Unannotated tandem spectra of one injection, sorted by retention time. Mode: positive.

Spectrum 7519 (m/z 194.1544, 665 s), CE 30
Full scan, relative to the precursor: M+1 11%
mz_values = { 98.060, 104.071, 129.073, 135.044, 194.154 };
intensity_values = { 11, 25, 13, 21, 1000 };

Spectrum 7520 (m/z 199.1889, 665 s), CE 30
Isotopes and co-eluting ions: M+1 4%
mz_values = { 74.097, 80.948, 82.945, 100.075, 199.189 };
intensity_values = { 14, 23, 11, 7, 1000 };

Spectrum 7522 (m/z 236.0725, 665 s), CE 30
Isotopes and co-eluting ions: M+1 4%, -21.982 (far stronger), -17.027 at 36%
mz_values = { 104.071, 105.073, 133.105, 135.084, 141.001, 143.089, 171.120, 217.027, 219.048, 236.073 };
intensity_values = { 1000, 25, 141, 76, 127, 28, 218, 64, 409, 105 };

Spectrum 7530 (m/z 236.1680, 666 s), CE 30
mz_values = { 95.050, 104.071, 105.073, 133.104, 135.084, 141.001, 171.120, 219.048, 219.175, 236.168 };
intensity_values = { 26, 1000, 23, 127, 80, 106, 201, 437, 28, 427 };

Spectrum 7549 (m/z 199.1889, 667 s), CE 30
mz_values = { 74.097, 80.948, 82.945, 100.076, 199.189 };
intensity_values = { 19, 26, 12, 7, 1000 };

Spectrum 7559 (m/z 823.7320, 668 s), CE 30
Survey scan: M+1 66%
mz_values = { 81.070, 279.230, 567.491, 823.730 };
intensity_values = { 42, 45, 1000, 37 };

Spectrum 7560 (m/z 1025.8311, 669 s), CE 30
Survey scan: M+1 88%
mz_values = { 113.976, 113.986, 769.590, 1025.830 };
intensity_values = { 37, 15, 394, 1000 };

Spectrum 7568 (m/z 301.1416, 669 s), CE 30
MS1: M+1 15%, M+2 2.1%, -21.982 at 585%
mz_values = { 301.142 };
intensity_values = { 1000 };

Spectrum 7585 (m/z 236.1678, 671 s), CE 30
mz_values = { 104.071, 105.073, 133.104, 135.084, 141.000, 143.088, 159.083, 171.121, 219.048, 236.168 };
intensity_values = { 1000, 23, 137, 66, 68, 54, 26, 161, 337, 429 };

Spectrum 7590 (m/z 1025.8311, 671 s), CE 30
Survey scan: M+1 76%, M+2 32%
mz_values = { 81.070, 113.976, 219.165, 769.591, 1025.831 };
intensity_values = { 8, 36, 9, 347, 1000 };

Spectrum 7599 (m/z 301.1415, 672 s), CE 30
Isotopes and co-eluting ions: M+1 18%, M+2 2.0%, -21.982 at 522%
mz_values = { 217.837, 301.142 };
intensity_values = { 11, 1000 };

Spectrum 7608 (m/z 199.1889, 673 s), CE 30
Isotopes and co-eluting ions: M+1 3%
mz_values = { 74.096, 80.948, 82.945, 83.086, 100.076, 199.189 };
intensity_values = { 15, 25, 13, 8, 7, 1000 };

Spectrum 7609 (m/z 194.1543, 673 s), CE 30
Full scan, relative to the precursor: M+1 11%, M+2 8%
mz_values = { 98.060, 104.071, 129.073, 135.044, 194.154 };
intensity_values = { 14, 23, 8, 23, 1000 };

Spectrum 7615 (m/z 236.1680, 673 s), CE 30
mz_values = { 82.945, 104.071, 105.073, 133.105, 135.084, 141.001, 171.120, 219.048, 236.168 };
intensity_values = { 27, 1000, 31, 117, 62, 127, 169, 448, 397 };

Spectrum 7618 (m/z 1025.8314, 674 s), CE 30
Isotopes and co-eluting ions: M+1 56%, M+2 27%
mz_values = { 113.976, 113.986, 769.591, 1025.831 };
intensity_values = { 37, 12, 261, 1000 };

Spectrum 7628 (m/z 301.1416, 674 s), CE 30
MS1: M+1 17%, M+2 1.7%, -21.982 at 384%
mz_values = { 217.832, 301.142 };
intensity_values = { 6, 1000 };

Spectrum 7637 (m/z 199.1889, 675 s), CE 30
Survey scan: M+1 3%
mz_values = { 74.097, 80.948, 82.945, 83.086, 199.189 };
intensity_values = { 16, 27, 12, 6, 1000 };

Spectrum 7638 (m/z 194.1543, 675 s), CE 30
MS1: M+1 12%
mz_values = { 98.060, 104.071, 129.073, 135.044, 194.154 };
intensity_values = { 13, 22, 12, 19, 1000 };

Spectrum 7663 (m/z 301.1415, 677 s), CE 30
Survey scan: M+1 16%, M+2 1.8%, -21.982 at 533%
mz_values = { 214.258, 301.142 };
intensity_values = { 25, 1000 };

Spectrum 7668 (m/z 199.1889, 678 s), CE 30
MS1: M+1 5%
mz_values = { 74.097, 80.948, 82.945, 83.086, 100.076, 199.189 };
intensity_values = { 14, 22, 10, 6, 8, 1000 };

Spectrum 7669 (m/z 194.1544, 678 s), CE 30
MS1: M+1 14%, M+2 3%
mz_values = { 98.060, 104.071, 129.073, 135.044, 194.154 };
intensity_values = { 14, 21, 11, 16, 1000 };

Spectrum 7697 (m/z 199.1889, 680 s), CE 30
mz_values = { 74.097, 80.948, 82.945, 83.086, 199.189 };
intensity_values = { 14, 31, 13, 7, 1000 };

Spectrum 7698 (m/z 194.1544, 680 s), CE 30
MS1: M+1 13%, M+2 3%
mz_values = { 98.060, 104.071, 129.073, 135.044, 194.154 };
intensity_values = { 14, 26, 12, 22, 1000 };

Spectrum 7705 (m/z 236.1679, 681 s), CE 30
mz_values = { 95.049, 104.071, 133.104, 135.084, 141.000, 143.089, 171.120, 219.048, 219.176, 236.168 };
intensity_values = { 25, 1000, 153, 75, 123, 27, 176, 442, 21, 444 };

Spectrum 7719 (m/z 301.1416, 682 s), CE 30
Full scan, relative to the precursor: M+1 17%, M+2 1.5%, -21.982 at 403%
mz_values = { 217.853, 301.142 };
intensity_values = { 7, 1000 };

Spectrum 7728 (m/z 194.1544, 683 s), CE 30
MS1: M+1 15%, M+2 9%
mz_values = { 98.060, 104.071, 129.073, 135.044, 194.154 };
intensity_values = { 11, 27, 8, 20, 1000 };

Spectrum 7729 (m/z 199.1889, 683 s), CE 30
mz_values = { 74.097, 80.948, 82.945, 100.076, 199.189 };
intensity_values = { 12, 28, 11, 7, 1000 };

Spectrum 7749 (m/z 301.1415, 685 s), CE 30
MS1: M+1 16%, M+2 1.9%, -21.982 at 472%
mz_values = { 216.941, 301.142 };
intensity_values = { 14, 1000 };

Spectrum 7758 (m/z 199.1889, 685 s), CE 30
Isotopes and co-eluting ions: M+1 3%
mz_values = { 74.097, 80.948, 82.945, 100.076, 199.189 };
intensity_values = { 15, 26, 14, 8, 1000 };

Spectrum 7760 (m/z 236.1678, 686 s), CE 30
mz_values = { 104.071, 107.967, 133.105, 135.084, 141.001, 171.120, 219.048, 219.191, 236.168 };
intensity_values = { 1000, 25, 138, 87, 75, 201, 407, 21, 501 };

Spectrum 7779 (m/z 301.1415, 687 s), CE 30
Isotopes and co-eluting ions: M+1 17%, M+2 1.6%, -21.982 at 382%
mz_values = { 216.946, 301.142 };
intensity_values = { 8, 1000 };

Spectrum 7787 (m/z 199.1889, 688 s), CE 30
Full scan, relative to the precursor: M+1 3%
mz_values = { 74.096, 80.948, 82.945, 100.076, 199.189 };
intensity_values = { 16, 32, 12, 7, 1000 };

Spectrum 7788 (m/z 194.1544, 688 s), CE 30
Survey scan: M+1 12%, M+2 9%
mz_values = { 98.060, 104.071, 129.073, 135.044, 194.154 };
intensity_values = { 13, 22, 11, 18, 1000 };

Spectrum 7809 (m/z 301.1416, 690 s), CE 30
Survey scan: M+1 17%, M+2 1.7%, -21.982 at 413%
mz_values = { 301.142 };
intensity_values = { 1000 };

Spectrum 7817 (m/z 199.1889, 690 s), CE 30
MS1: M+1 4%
mz_values = { 74.096, 80.948, 82.945, 199.189 };
intensity_values = { 16, 28, 15, 1000 };

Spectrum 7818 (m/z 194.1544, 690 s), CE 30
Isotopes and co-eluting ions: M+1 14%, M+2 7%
mz_values = { 98.060, 104.071, 129.073, 135.045, 194.154 };
intensity_values = { 14, 19, 11, 19, 1000 };

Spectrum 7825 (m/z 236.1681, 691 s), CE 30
mz_values = { 104.071, 105.073, 133.104, 135.084, 141.001, 143.089, 159.083, 171.120, 219.048, 236.168 };
intensity_values = { 1000, 27, 154, 98, 89, 33, 22, 192, 408, 445 };

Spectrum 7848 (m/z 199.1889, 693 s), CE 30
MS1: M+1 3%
mz_values = { 74.097, 80.948, 82.945, 83.086, 199.189 };
intensity_values = { 15, 31, 15, 6, 1000 };

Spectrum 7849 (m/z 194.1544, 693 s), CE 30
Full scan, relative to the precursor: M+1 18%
mz_values = { 98.060, 104.071, 129.073, 135.044, 194.154 };
intensity_values = { 13, 21, 9, 20, 1000 };

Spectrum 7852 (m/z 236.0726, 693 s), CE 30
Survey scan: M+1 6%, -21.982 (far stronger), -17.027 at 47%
mz_values = { 104.071, 133.105, 135.084, 141.001, 143.089, 171.120, 217.050, 218.158, 219.047, 236.072 };
intensity_values = { 1000, 127, 87, 115, 31, 221, 40, 30, 461, 117 };

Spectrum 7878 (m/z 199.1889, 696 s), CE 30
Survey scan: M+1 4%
mz_values = { 74.097, 80.948, 82.945, 100.076, 199.189 };
intensity_values = { 14, 28, 13, 7, 1000 };

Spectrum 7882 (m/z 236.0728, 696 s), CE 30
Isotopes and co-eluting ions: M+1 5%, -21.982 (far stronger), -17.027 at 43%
mz_values = { 82.945, 95.049, 104.071, 133.105, 135.084, 141.000, 159.083, 171.120, 219.048, 236.073 };
intensity_values = { 29, 26, 1000, 116, 88, 116, 23, 156, 414, 140 };

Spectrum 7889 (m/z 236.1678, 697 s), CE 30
mz_values = { 95.049, 104.071, 105.074, 133.105, 135.084, 141.001, 143.089, 171.120, 219.048, 236.168 };
intensity_values = { 30, 1000, 21, 118, 113, 151, 33, 177, 445, 417 };

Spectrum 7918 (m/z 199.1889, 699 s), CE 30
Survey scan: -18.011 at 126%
mz_values = { 74.097, 100.076, 199.189 };
intensity_values = { 15, 9, 1000 };

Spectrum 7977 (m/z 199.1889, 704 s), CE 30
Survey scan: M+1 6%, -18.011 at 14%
mz_values = { 74.097, 80.948, 83.085, 199.189 };
intensity_values = { 17, 10, 7, 1000 };

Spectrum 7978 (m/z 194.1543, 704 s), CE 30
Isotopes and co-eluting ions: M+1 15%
mz_values = { 98.060, 104.071, 129.073, 135.044, 194.154 };
intensity_values = { 14, 24, 9, 11, 1000 };

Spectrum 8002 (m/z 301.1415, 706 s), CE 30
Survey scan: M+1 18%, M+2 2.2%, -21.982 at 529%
mz_values = { 301.142, 301.184 };
intensity_values = { 1000, 8 };

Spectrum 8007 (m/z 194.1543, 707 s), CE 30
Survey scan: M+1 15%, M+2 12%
mz_values = { 98.060, 104.071, 129.073, 135.044, 194.154 };
intensity_values = { 16, 30, 10, 16, 1000 };

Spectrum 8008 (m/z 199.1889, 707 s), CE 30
mz_values = { 74.096, 80.948, 82.945, 199.189 };
intensity_values = { 16, 24, 13, 1000 };

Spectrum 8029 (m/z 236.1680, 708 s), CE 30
mz_values = { 95.050, 104.071, 105.073, 133.104, 135.083, 141.001, 171.120, 219.048, 236.168 };
intensity_values = { 22, 1000, 24, 156, 97, 84, 214, 397, 478 };

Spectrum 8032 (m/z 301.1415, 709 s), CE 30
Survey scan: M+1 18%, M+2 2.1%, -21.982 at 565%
mz_values = { 219.923, 301.142 };
intensity_values = { 8, 1000 };

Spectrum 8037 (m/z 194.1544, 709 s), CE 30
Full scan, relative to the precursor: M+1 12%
mz_values = { 98.060, 104.071, 129.073, 135.044, 194.154 };
intensity_values = { 16, 27, 10, 14, 1000 };

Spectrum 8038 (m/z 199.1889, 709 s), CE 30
mz_values = { 74.097, 80.948, 82.945, 199.189 };
intensity_values = { 13, 23, 13, 1000 };

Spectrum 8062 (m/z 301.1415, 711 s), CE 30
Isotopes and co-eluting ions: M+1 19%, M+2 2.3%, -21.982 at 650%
mz_values = { 219.926, 301.142 };
intensity_values = { 8, 1000 };

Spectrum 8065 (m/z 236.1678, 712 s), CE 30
mz_values = { 104.071, 105.073, 133.104, 135.083, 141.000, 143.089, 171.120, 219.048, 219.181, 236.168 };
intensity_values = { 1000, 23, 118, 92, 101, 29, 191, 436, 25, 471 };

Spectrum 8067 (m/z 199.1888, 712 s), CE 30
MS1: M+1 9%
mz_values = { 74.096, 80.948, 82.945, 199.189 };
intensity_values = { 15, 31, 13, 1000 };

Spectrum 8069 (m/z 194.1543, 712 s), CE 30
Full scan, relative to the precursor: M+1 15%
mz_values = { 98.060, 104.071, 129.073, 135.044, 194.154 };
intensity_values = { 13, 25, 10, 10, 1000 };

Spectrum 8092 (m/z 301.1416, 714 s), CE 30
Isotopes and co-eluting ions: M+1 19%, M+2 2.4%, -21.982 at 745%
mz_values = { 219.920, 301.142 };
intensity_values = { 5, 1000 };

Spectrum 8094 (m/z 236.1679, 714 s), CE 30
mz_values = { 104.071, 105.073, 133.105, 135.084, 141.001, 171.120, 219.048, 236.168 };
intensity_values = { 1000, 34, 105, 60, 93, 150, 428, 467 };

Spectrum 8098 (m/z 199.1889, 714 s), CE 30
mz_values = { 74.097, 80.948, 82.945, 100.076, 199.189 };
intensity_values = { 16, 27, 19, 8, 1000 };

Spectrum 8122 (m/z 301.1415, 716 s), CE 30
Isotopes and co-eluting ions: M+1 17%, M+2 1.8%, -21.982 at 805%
mz_values = { 106.065, 301.142 };
intensity_values = { 7, 1000 };

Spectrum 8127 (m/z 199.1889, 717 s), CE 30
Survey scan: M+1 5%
mz_values = { 74.096, 80.948, 82.945, 199.189 };
intensity_values = { 14, 28, 15, 1000 };

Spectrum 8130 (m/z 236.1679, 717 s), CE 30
mz_values = { 104.071, 107.966, 133.104, 135.084, 141.001, 143.089, 171.120, 219.048, 219.173, 236.168 };
intensity_values = { 1000, 22, 117, 83, 122, 29, 223, 428, 22, 412 };

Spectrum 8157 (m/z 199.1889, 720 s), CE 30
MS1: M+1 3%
mz_values = { 74.096, 80.948, 82.945, 100.076, 199.189 };
intensity_values = { 15, 26, 12, 7, 1000 };

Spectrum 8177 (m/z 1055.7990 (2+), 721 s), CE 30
mz_values = { 73.047, 91.058, 167.056, 225.043, 239.095, 285.010, 299.062, 355.070, 356.071, 359.029 };
intensity_values = { 343, 604, 537, 592, 845, 365, 1000, 802, 277, 534 };

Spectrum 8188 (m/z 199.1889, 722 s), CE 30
mz_values = { 74.097, 80.948, 82.945, 199.189 };
intensity_values = { 16, 25, 10, 1000 };

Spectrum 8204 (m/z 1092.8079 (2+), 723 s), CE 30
mz_values = { 91.057, 167.056, 225.043, 239.095, 285.010, 299.062, 355.070, 356.071, 359.029, 429.089 };
intensity_values = { 555, 513, 573, 886, 334, 1000, 964, 320, 531, 365 };

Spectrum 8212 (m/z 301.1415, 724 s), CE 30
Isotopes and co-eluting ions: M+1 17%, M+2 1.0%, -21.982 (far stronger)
mz_values = { 301.142 };
intensity_values = { 1000 };

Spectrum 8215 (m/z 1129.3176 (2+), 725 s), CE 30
mz_values = { 73.047, 91.058, 167.056, 225.043, 239.095, 285.010, 299.062, 355.070, 359.029, 429.089 };
intensity_values = { 310, 500, 459, 566, 846, 324, 1000, 934, 492, 390 };

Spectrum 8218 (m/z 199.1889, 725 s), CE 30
mz_values = { 74.097, 80.948, 82.945, 100.076, 199.189 };
intensity_values = { 14, 24, 11, 6, 1000 };

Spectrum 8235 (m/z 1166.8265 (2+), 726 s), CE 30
mz_values = { 73.047, 91.057, 167.056, 225.043, 239.095, 285.010, 299.062, 355.070, 359.029, 429.089 };
intensity_values = { 356, 600, 539, 598, 897, 356, 1000, 828, 476, 331 };

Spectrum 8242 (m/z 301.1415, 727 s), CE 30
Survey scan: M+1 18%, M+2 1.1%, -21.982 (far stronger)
mz_values = { 106.065, 301.142 };
intensity_values = { 5, 1000 };

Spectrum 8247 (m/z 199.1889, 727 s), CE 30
mz_values = { 74.097, 80.948, 82.945, 199.189 };
intensity_values = { 14, 23, 12, 1000 };

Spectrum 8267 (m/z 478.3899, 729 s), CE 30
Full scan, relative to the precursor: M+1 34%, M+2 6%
mz_values = { 88.112 };
intensity_values = { 1000 };

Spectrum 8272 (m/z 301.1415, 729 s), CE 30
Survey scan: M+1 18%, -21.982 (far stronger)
mz_values = { 300.993, 301.142 };
intensity_values = { 8, 1000 };

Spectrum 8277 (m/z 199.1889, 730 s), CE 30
mz_values = { 74.096, 80.948, 82.945, 100.075, 199.189 };
intensity_values = { 14, 21, 9, 7, 1000 };

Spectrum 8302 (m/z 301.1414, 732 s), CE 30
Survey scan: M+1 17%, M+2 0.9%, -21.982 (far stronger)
mz_values = { 106.065, 301.142 };
intensity_values = { 5, 1000 };

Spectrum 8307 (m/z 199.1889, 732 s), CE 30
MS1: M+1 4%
mz_values = { 74.097, 80.948, 82.945, 83.086, 100.076, 199.189 };
intensity_values = { 13, 20, 12, 9, 7, 1000 };

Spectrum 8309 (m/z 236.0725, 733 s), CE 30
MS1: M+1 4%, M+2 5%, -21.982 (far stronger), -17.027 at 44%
mz_values = { 82.945, 104.071, 133.104, 135.084, 141.000, 143.089, 171.120, 180.193, 219.048, 236.072 };
intensity_values = { 29, 1000, 103, 32, 143, 24, 189, 24, 569, 196 };

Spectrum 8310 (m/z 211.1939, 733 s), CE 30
mz_values = { 88.112 };
intensity_values = { 1000 };

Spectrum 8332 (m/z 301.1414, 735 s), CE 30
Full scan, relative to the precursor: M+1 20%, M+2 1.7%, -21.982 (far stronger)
mz_values = { 106.065, 301.142 };
intensity_values = { 6, 1000 };

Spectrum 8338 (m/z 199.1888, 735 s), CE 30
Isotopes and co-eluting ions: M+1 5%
mz_values = { 74.097, 80.948, 82.945, 100.076, 199.189 };
intensity_values = { 16, 25, 9, 6, 1000 };

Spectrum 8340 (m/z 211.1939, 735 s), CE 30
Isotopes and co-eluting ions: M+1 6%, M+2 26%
mz_values = { 88.112 };
intensity_values = { 1000 };

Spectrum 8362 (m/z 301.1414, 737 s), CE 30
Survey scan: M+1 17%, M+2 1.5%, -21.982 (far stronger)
mz_values = { 106.065, 301.142 };
intensity_values = { 7, 1000 };

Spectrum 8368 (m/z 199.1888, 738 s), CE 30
mz_values = { 74.097, 80.948, 82.945, 100.076, 199.189 };
intensity_values = { 15, 23, 11, 7, 1000 };

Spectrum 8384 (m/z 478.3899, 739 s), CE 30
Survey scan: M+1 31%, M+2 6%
mz_values = { 88.112 };
intensity_values = { 1000 };

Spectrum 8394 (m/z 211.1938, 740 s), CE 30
mz_values = { 88.112 };
intensity_values = { 1000 };

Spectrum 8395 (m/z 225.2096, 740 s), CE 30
mz_values = { 88.112, 102.128 };
intensity_values = { 209, 1000 };

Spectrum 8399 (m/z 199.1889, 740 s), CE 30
mz_values = { 74.097, 80.948, 82.945, 199.189 };
intensity_values = { 15, 26, 16, 1000 };

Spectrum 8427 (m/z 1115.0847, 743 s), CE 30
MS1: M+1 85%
mz_values = { 88.112 };
intensity_values = { 1000 };

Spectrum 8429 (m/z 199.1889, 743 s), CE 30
mz_values = { 74.096, 80.948, 82.945, 199.189 };
intensity_values = { 13, 19, 10, 1000 };

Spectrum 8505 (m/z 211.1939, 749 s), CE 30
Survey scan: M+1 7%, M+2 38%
mz_values = { 88.112 };
intensity_values = { 1000 };

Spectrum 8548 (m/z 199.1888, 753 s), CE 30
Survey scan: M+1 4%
mz_values = { 74.096, 80.948, 82.945, 100.076, 199.189 };
intensity_values = { 16, 37, 23, 7, 1000 };

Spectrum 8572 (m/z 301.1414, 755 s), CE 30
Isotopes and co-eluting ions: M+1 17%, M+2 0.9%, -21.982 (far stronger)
mz_values = { 217.988, 301.142 };
intensity_values = { 6, 1000 };

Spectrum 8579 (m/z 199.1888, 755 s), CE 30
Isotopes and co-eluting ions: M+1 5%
mz_values = { 74.097, 80.948, 82.945, 100.076, 199.189 };
intensity_values = { 13, 43, 21, 9, 1000 };

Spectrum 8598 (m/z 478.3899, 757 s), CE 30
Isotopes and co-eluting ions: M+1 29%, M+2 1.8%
mz_values = { 88.112 };
intensity_values = { 1000 };

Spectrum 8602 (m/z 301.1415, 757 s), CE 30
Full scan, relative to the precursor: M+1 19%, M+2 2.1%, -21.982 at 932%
mz_values = { 106.065, 301.142 };
intensity_values = { 6, 1000 };

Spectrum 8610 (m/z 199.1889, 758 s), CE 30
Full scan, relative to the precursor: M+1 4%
mz_values = { 74.096, 80.948, 82.945, 100.076, 199.189 };
intensity_values = { 11, 44, 23, 7, 1000 };

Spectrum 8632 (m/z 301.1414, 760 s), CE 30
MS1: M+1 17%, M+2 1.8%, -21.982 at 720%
mz_values = { 301.142 };
intensity_values = { 1000 };

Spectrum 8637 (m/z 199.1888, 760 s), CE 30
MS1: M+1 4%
mz_values = { 74.096, 80.948, 82.945, 100.076, 199.189 };
intensity_values = { 12, 55, 23, 6, 1000 };

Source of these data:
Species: Arabidopsis thaliana
Mass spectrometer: Thermo Q Exactive HF hybrid Orbitrap
Method: lipidomics, CSH C18, positive mode
Material: plant tissue
Title: Arabidopsis Nit1 knockout metabolomics
